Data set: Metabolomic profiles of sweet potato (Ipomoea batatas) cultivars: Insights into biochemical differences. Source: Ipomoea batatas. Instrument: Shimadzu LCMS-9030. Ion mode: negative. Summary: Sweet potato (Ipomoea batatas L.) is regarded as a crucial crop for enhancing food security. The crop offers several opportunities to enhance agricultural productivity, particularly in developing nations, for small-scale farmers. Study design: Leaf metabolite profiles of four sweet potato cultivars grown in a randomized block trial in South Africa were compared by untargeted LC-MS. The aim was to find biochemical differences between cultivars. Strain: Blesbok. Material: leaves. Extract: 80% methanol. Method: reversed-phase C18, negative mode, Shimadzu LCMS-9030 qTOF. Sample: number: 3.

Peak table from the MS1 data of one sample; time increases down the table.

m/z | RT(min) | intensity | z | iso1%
345.0989 | 3.60 | 1.1e3 | - | -
891.1992 | 3.61 | 3.6e3 | - | -
274.0720 | 3.61 | 3.2e3 | - | -
885.2113 | 3.61 | 2.9e3 | - | -
826.2212 | 3.61 | 2.4e3 | 1 | 65
555.1124 | 3.61 | 2.3e3 | - | -
851.2094 | 3.61 | 2.0e3 | 1 | 63
425.1667 | 3.61 | 1.7e3 | - | -
448.1543 | 3.61 | 1.4e3 | - | -
295.0828 | 3.61 | 1.2e3 | - | -
706.1710 | 3.61 | 1.2e3 | - | -
475.1459 | 3.61 | 1.1e3 | - | -
629.0740 | 3.61 | 1.1e3 | - | -
893.2050 | 3.61 | 9.4e2 | - | -
275.0648 | 3.61 | 1.4e3 | - | -
585.6313 | 3.61 | 1.3e3 | - | -
815.1704 | 3.61 | 1.2e3 | - | -
746.2387 | 3.61 | 1.0e3 | - | -
353.2007 | 3.61 | 3.1e3 | - | -
435.0996 | 3.61 | 2.3e3 | - | -
853.2211 | 3.61 | 1.4e3 | - | -
703.1549 | 3.61 | 1.2e3 | - | -
393.1769 | 3.62 | 1.4e3 | - | -
545.1481 | 3.62 | 1.1e3 | - | -
609.1841 | 3.62 | 1.1e3 | - | -
653.1593 | 3.62 | 9.9e2 | - | -
828.2273 | 3.62 | 9.0e2 | - | -
389.0884 | 3.62 | 2.0e3 | 1 | 32
383.0992 | 3.62 | 1.7e3 | - | -
137.0239 | 3.63 | 1.2e3 | - | -
718.1487 | 3.63 | 1.1e3 | - | -
255.1239 | 3.63 | 9.5e2 | - | -
705.1686 | 3.63 | 3.2e3 | - | -
438.1379 | 3.63 | 1.8e3 | - | -
401.1446 | 3.63 | 1.7e3 | - | -
399.1300 | 3.63 | 3.7e3 | - | -
523.1330 | 3.63 | 1.6e3 | - | -
609.1467 | 3.63 | 1.6e3 | 1 | 43
246.0773 | 3.63 | 1.3e3 | - | -
643.1332 | 3.63 | 1.0e3 | - | -
717.1446 | 3.64 | 2.4e3 | - | -
745.2363 | 3.64 | 2.3e3 | - | -
305.1725 | 3.64 | 1.8e3 | - | -
533.2352 | 3.64 | 1.2e3 | - | -
273.0074 | 3.64 | 2.6e3 | - | -
455.0992 | 3.64 | 1.7e3 | - | -
381.0835 | 3.64 | 1.4e3 | - | -
214.1085 | 3.64 | 1.3e3 | - | -
777.2603 | 3.64 | 1.1e3 | - | -
741.2618 | 3.64 | 1.0e3 | - | -
351.1299 | 3.64 | 2.8e3 | 1 | 19
797.3236 | 3.65 | 1.3e3 | 1 | 48
387.3861 | 3.65 | 9.9e2 | - | -
389.0628 | 3.65 | 9.8e2 | - | -
433.0976 | 3.65 | 2.8e3 | 2 | 51
761.1986 | 3.65 | 1.1e3 | - | -
511.2032 | 3.65 | 1.1e3 | - | -
556.1158 | 3.65 | 9.2e2 | - | -
507.1190 | 3.65 | 9.2e2 | - | -
597.1298 | 3.65 | 3.0e3 | 1 | 34
773.1933 | 3.65 | 2.9e3 | - | -
433.2086 | 3.65 | 2.1e3 | - | -
775.3405 | 3.65 | 1.6e3 | 1 | 44
491.1275 | 3.65 | 1.4e3 | - | -
775.1814 | 3.65 | 1.3e3 | - | -
353.1846 | 3.65 | 9.6e2 | - | -
889.1873 | 3.66 | 1.6e3 | - | -
869.3737 | 3.66 | 1.2e3 | - | -
873.1964 | 3.66 | 9.4e2 | - | -
967.2395 | 3.66 | 9.2e2 | - | -
491.1392 | 3.66 | 1.8e3 | - | -
531.2397 | 3.66 | 1.7e3 | - | -
593.1546 | 3.66 | 1.2e3 | - | -
516.1349 | 3.67 | 3.7e3 | 1 | 41
543.0461 | 3.67 | 3.1e3 | 1 | 26
691.1476 | 3.67 | 2.6e3 | - | -
774.1968 | 3.67 | 1.2e3 | - | -
533.2660 | 3.67 | 1.0e3 | - | -
919.2573 | 3.67 | 1.0e3 | - | -
755.2047 | 3.67 | 9.2e2 | - | -
319.1401 | 3.67 | 1.8e3 | - | -
691.2656 | 3.67 | 1.6e3 | 1 | 47
681.2411 | 3.67 | 1.1e3 | - | -
523.6200 | 3.67 | 1.1e3 | - | -
755.2806 | 3.67 | 9.3e2 | - | -
473.1305 | 3.68 | 2.3e3 | - | -
727.2473 | 3.68 | 1.6e3 | 1 | 43
692.1610 | 3.68 | 2.1e3 | - | -
857.2163 | 3.68 | 1.4e3 | - | -
571.0783 | 3.68 | 1.4e3 | - | -
533.2606 | 3.68 | 1.1e3 | - | -
818.1738 | 3.68 | 1.2e3 | - | -
935.2333 | 3.68 | 1.2e3 | - | -
819.1799 | 3.68 | 1.1e3 | - | -
601.1416 | 3.68 | 1.1e3 | - | -
873.2116 | 3.69 | 1.9e3 | - | -
522.1336 | 3.69 | 1.7e3 | - | -
657.1871 | 3.69 | 2.8e3 | 1 | 46
837.2251 | 3.69 | 2.7e3 | 1 | 57
900.2304 | 3.69 | 1.1e3 | - | -
